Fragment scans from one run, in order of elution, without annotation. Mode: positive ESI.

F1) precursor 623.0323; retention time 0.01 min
540.0056 100
623.0295 83
477.9898 35
393.9735 30
475.9946 28
558.0172 21
413.9723 21
415.9718 18
455.9822 17
287.9576 17
417.9724 16
270.0515 14
478.9914 14
476.9041 13
193.9530 12
99.9973 12
349.9673 11
371.9714 11
560.0201 11
118.9996 11
395.9623 11
269.9438 11
540.1044 11
256.9518 11
373.9654 10
270.0008 10
602.0284 9
268.9256 9

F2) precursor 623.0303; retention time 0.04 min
623.0289 100
540.0023 75
413.9894 32
477.9971 31
541.0017 29
540.1036 28
558.0133 28
393.9702 26
475.9882 24
329.9543 21
125.9906 20
415.9663 18
494.0014 18
416.9686 17
331.9512 17
353.9581 14
248.9123 13
572.7640 13
291.9394 13
373.9744 12
395.9637 12
455.9882 11
287.9484 11
186.9650 10
290.9224 9
371.9691 9
414.9734 9
332.9303 9

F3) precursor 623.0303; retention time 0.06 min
623.0306 100
540.0065 54
475.9974 25
351.9636 22
558.0167 20
541.0096 18
455.9840 16
477.9894 16
413.9724 14
415.9702 14
393.9676 14
457.9861 14
330.9404 13
376.9180 13
456.9911 13
392.3555 13
327.9565 12
331.9529 10
540.6187 9
520.0073 8

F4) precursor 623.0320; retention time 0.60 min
623.0333 100
540.0065 92
477.9871 47
558.0161 44
413.9826 37
393.9671 34
351.9590 25
475.9953 23
311.9499 17
541.0112 16
455.9878 16
288.9958 15
245.9371 15
333.9502 14
416.9687 14
309.9524 14
493.9993 13
415.9703 12
223.0134 12
166.0126 12
332.9978 12
478.0552 12
350.3244 11
270.9868 11
411.9834 11
269.9735 11
311.0032 11
331.9522 11

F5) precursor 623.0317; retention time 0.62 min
623.0318 100
540.0047 79
475.9941 60
477.9909 34
414.9545 32
393.9720 31
558.0226 26
541.0206 24
415.9712 23
351.9492 23
455.9903 23
287.9422 22
478.9843 19
508.9456 17
211.0635 15
292.9238 15
416.9898 15
413.9698 15
354.9534 14
383.7920 14
330.0157 14
331.9573 14
326.9462 14
166.0933 13
329.9567 12
309.9436 11
559.0171 11
274.9308 11

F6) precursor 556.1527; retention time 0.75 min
136.0617 100
246.1108 14
299.0026 11
226.0906 10
177.0843 9
216.0960 9
81.0413 9
238.0603 9
286.1609 8
203.0973 8
155.1202 8
337.1278 8
505.1185 8
137.0684 8
554.2742 6
244.0957 5

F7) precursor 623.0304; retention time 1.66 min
540.0051 100
623.0333 85
477.9882 49
558.0150 40
475.9889 36
393.9677 28
414.9662 25
353.9563 23
352.9420 20
331.9503 20
374.9986 20
455.9864 19
413.9724 19
457.9718 19
541.0066 18
153.9413 18
519.9957 18
615.1083 18
248.9768 18
426.8580 18
308.9381 17
555.0165 17
332.9482 16
418.8179 16
82.9706 16
541.9998 16
562.4781 16
212.9184 15

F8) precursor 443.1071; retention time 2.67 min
152.0576 100
136.0610 57
216.0896 35
230.1192 20
128.0540 17
207.0766 16
116.0709 16
119.0429 16
162.0638 16
339.0352 15
137.0721 15
319.1428 15
234.1381 15
149.1355 14
115.0366 14
354.1743 14
167.1465 14
130.0638 13
250.9646 13
272.9402 13
161.0582 13
412.1000 12
156.0374 12
157.0820 11
190.0335 11
264.1323 11
81.0392 11
244.1248 11

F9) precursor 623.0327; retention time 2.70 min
540.0116 100
623.0333 85
393.9738 28
558.0184 28
477.9902 27
455.9788 26
351.9764 25
415.9637 24
475.9825 21
540.9907 19
126.0132 18
289.9632 18
343.1439 17
373.9708 17
475.1956 17
333.9745 17
269.9354 16
189.9653 16
201.9798 16
309.7741 16
613.1337 16
274.9344 15
144.0266 15
294.9399 15
349.9750 15
168.0062 15
289.9406 15
488.1613 15

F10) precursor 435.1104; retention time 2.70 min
136.0632 100
216.0901 16
116.0732 14
308.9630 13
407.2203 11
345.0608 10
126.0645 9
196.1018 9
127.0528 9
247.0003 8
137.0658 8
299.1986 8
305.0593 8
330.9625 8
265.0834 8
234.1507 7
345.0982 7
200.9894 7
417.2334 7
115.9768 7
225.0904 7
405.1331 7
412.0318 7
70.9776 7
411.2617 6
342.9671 6
112.1134 6
240.1289 6

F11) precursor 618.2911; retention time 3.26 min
540.0112 100
477.9897 60
558.0199 32
393.9789 31
354.9385 29
351.9600 28
529.4678 23
450.2603 21
455.9908 21
141.0624 21
291.9367 21
416.9746 21
381.1874 20
183.1427 20
187.0669 19
228.0647 19
410.1541 19
519.1085 19
247.9354 19
336.1469 19
387.2267 19
442.0768 19
503.6098 19
217.1249 18
508.3091 18
98.0370 18
331.9705 18
212.9159 17

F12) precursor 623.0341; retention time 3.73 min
540.0056 100
623.0300 84
477.9939 70
415.9684 68
393.9651 41
320.1231 40
455.9861 37
289.9530 32
475.9929 30
291.9093 28
405.2083 27
541.0062 27
333.9525 26
433.2046 25
286.1487 22
321.1242 22
202.0447 21
307.9922 21
560.0109 20
414.9598 19
558.0132 19
351.9608 18
327.9663 18
568.1027 18
208.9921 18
250.9932 18
413.9701 18
263.0966 17

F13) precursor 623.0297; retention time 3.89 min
540.0046 100
623.0322 79
477.9894 58
393.9734 43
558.0165 34
475.9916 33
217.1357 32
413.9782 31
125.9951 30
245.9358 27
415.9695 25
394.9703 23
479.1550 23
395.9724 22
247.9349 22
208.9631 21
394.1253 21
456.1076 20
248.9815 20
217.0659 19
273.0880 19
400.0449 19
250.7190 19
352.9431 19
263.1393 18
292.0041 18
320.1201 18
542.0117 18

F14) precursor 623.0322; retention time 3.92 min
623.0319 100
540.0063 86
477.9901 37
393.9741 25
475.9925 24
558.0123 23
289.9462 22
136.0794 21
217.1347 17
415.9703 16
540.9984 16
331.9547 15
402.7557 15
455.9896 15
316.9488 14
337.9311 14
125.9913 14
310.9997 14
457.9803 14
311.9497 13
228.1335 13
387.2498 13
472.4736 13
116.0688 13
232.8504 13
255.2055 13
399.0304 13
494.0021 13

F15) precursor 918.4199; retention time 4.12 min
751.6570 100
291.1964 97
848.9315 93
714.7834 82
358.9754 80
467.3715 80
605.7623 73
614.2756 73
649.1556 72
902.3774 72
847.1890 70
503.7430 68
871.2356 68
890.8124 68
834.4563 66
821.4097 65
532.4352 61
716.6873 61
907.0411 59
718.6204 58
724.6813 57
787.5266 57
846.9750 55
885.2441 55
709.6747 54
773.3769 54
545.2722 49
373.0573 46

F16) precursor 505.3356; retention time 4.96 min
505.3354 100
331.8669 16
115.0367 13
249.2201 12
447.2699 11
285.1394 11
352.1648 11
203.0943 11
274.9836 11
174.0526 10
256.7575 10
387.2419 10
468.0981 10
389.0277 10
298.1403 9
319.0401 9
404.9088 9
308.9243 9
356.8957 9
351.9223 8
429.1489 8
313.1593 8
475.3946 8
185.0791 7
340.8534 7
444.1811 7
423.0228 7
306.0486 5

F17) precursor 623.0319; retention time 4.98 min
623.0333 100
540.0019 85
477.9920 46
558.0117 31
475.9994 29
415.9659 28
289.9481 23
395.9626 23
429.1569 23
108.0486 22
241.1431 22
123.9972 22
300.9026 22
248.0039 21
368.0712 21
457.9688 20
311.9397 20
375.2190 19
246.9844 19
268.9289 19
319.2033 19
354.2118 19
373.9611 19
541.0065 19
276.1219 18
206.9937 18
532.8066 18
342.0323 17

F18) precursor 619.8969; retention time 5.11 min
477.9888 100
475.9936 81
540.0071 67
558.0115 41
393.9754 35
532.4441 35
288.9516 33
455.9921 31
330.0152 30
289.9594 28
541.0107 28
457.9836 28
250.9016 27
292.9247 26
393.7624 26
468.9927 25
113.1152 24
142.1645 24
380.0349 24
86.8944 24
289.9357 24
353.2247 24
479.9909 24
558.0974 24
560.8998 23
467.9726 23
614.8419 23
191.9565 22

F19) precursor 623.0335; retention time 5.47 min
540.0013 100
623.0265 65
413.9822 33
393.9774 23
415.9648 22
477.9933 21
558.0156 18
351.9560 17
446.9926 14
131.9501 14
540.0701 13
558.9107 13
291.1965 13
325.2159 13
226.9821 13
309.9559 12
309.0082 12
560.0297 12
125.9952 12
416.7744 12
513.1425 12
268.1928 12
457.9609 12
475.9968 12
515.0084 11
291.9444 11
293.0958 11
402.9592 11

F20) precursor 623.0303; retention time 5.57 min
623.0332 100
621.4197 85
540.0031 43
475.9955 34
477.9899 23
415.9729 16
541.0076 16
271.9299 16
558.0186 14
275.1287 14
214.0745 13
373.9679 13
393.9808 13
435.6841 13
478.9861 13
457.9714 13
505.6098 13
124.0007 12
351.9685 12
228.9178 11
336.9744 11
620.7368 11
355.9538 11
311.9715 11
371.9793 11
560.0391 11
212.9156 11
540.1137 11

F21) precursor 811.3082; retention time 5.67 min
425.1357 100
426.1404 19
427.1360 13
425.2037 6

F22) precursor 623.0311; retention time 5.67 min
623.0298 100
540.0057 59
409.1624 58
477.9884 43
621.4185 31
455.9835 30
558.0125 27
393.9645 24
541.0063 22
602.0231 20
202.1071 17
151.0182 15
486.9107 15
493.9777 15
410.1631 15
511.7795 15
479.0298 14
359.1567 14
267.9360 14
289.9803 14
461.0720 14
416.9900 13
186.0054 13
411.1531 13
457.0090 13
485.0920 12
558.1033 12
183.9507 12

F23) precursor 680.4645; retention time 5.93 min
680.4656 100
419.7299 48
282.2200 47
422.3485 46
133.0851 43
164.9259 42
663.4605 42
205.0167 41
131.0042 40
619.4152 40
209.0122 40
475.1087 39
631.0760 38
449.8550 37
131.9318 37
175.0322 37
371.2168 37
492.8806 36
284.0194 35
677.4657 35
342.2164 34
473.8617 34
530.9870 34
555.0403 34
502.1695 32
492.9733 31
564.6870 31
645.9842 31

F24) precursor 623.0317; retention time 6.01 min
540.0087 100
623.0336 72
558.0178 63
393.9658 57
477.9893 38
351.9561 36
416.9489 35
541.0076 31
291.9092 30
315.9409 29
290.0117 29
415.9657 29
457.9778 29
475.9929 28
290.9251 27
621.4132 26
265.9481 25
294.8783 25
380.8611 25
455.9901 25
324.8431 25
438.4393 25
410.1456 24
418.0049 24
436.7137 24
353.9635 23
437.0170 23
582.9568 23

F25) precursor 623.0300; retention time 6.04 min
623.0291 100
540.0042 77
477.9887 75
558.0161 72
455.9895 59
393.9728 25
475.9912 24
311.9536 22
309.9836 21
540.9982 21
413.9766 20
299.9516 20
349.9596 20
274.9310 19
329.9610 19
353.9461 19
361.2271 18
442.6906 17
540.0927 17
496.0062 17
558.0804 17
265.9511 16
311.1922 16
396.9480 16
560.0103 16
588.7839 16
97.9937 16
292.0041 15

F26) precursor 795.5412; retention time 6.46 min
795.5420 100
705.2864 12
524.9350 11
250.7948 11
791.5483 10
593.9563 10
753.0748 10
379.2025 9
228.9780 9
621.1777 9
757.0513 9
244.9861 9
389.9026 9
646.3429 9
221.1826 9
443.1888 8
437.1832 8
529.6640 8
606.1882 8
720.9618 8
726.9039 8
755.0236 8
479.1206 7
679.0032 7
791.5875 7
308.2399 7
523.8016 7
606.5553 7

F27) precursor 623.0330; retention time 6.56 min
623.0306 100
540.0085 52
475.9938 28
415.9739 27
393.9716 18
541.0034 17
558.0104 16
104.1118 15
430.0102 14
541.1076 14
534.4603 13
192.1882 13
182.9785 13
293.1605 13
395.9749 12
540.0908 12
414.9747 12
559.0267 12
413.9735 11
621.4203 11
397.0238 11
277.1339 11
294.1688 10
353.9540 10
310.9893 10
338.8271 10
433.9889 10
125.0065 10

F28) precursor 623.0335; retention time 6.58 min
623.0366 100
540.0074 87
393.9640 61
477.9878 58
478.9989 31
415.9711 28
222.2571 28
269.9994 23
540.0673 23
621.5049 23
290.9456 23
309.9511 23
375.9542 23
151.0034 22
105.9882 22
413.9725 22
540.9939 21
558.7181 21
96.9204 21
262.9612 21
457.9907 21
457.0255 20
111.9766 20
332.9398 20
557.9991 20
438.2022 20
227.9835 19
131.0042 19

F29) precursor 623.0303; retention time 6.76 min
623.0315 100
540.0046 76
477.9886 51
413.9804 46
558.0135 39
621.4263 32
331.9550 26
457.0129 25
475.9983 25
455.9881 23
174.1051 22
621.0803 21
541.8616 18
391.9684 18
95.0896 17
316.2132 17
351.9785 17
478.9686 17
540.0770 17
341.2207 17
228.9089 16
303.2627 16
494.0307 16
604.3594 16
393.9759 15
347.9734 15
241.1279 15
352.9712 15

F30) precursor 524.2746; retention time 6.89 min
184.0751 100
463.2133 23
522.3499 20
524.2750 19
104.1062 13
185.9863 13
387.1523 13
339.2971 11
273.2626 11
167.9830 11
299.1780 11
316.1776 11
235.1281 10
185.0765 10
345.1943 10
419.2253 10
504.3408 10
347.2063 9
451.0408 9
464.2170 9
397.0239 9
325.1766 9
354.8485 9
340.2902 8
154.0747 8
230.1196 7
519.5070 7
343.2323 7

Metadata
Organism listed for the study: Homo sapiens
MS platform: maXis
Preparation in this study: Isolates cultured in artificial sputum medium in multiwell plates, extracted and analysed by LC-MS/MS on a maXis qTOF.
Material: culture
Medium: artificial sputum medium
Data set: CF Strains ASM Media
Tags: Cystic Fibrosis, isolates, pathogen
